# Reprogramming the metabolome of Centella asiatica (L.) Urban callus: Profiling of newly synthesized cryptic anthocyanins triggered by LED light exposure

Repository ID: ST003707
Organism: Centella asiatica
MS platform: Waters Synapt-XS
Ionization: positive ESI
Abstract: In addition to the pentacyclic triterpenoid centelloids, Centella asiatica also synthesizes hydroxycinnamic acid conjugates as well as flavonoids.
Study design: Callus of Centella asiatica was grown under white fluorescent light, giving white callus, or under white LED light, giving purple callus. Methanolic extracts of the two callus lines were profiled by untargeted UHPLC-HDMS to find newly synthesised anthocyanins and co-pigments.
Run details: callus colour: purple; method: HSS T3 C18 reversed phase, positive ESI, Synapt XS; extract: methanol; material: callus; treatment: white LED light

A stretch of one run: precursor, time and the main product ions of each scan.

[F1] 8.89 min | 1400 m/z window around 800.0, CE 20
[211.1592, 1.000]

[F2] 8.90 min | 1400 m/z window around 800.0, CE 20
[211.1642, 1.000] | [325.1320, 0.562] | [325.1474, 0.099]

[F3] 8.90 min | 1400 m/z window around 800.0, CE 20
[211.1626, 1.000]

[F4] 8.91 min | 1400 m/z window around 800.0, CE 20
[211.1601, 1.000]

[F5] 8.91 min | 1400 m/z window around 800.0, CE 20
[211.1656, 1.000]

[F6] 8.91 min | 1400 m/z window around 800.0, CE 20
[211.1626, 1.000] | [211.1744, 0.266]

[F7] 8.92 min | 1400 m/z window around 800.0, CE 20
[211.1644, 1.000]

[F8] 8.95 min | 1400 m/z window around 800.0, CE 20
[163.0846, 0.718] | [163.0922, 1.000]

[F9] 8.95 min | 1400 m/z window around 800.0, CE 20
[163.0846, 0.589] | [163.0907, 1.000]

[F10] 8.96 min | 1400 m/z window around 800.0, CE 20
[163.0898, 1.000]

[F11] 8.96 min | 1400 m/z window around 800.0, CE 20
[163.0919, 1.000]

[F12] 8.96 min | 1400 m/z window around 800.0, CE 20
[163.0895, 0.623] | [163.0953, 1.000]
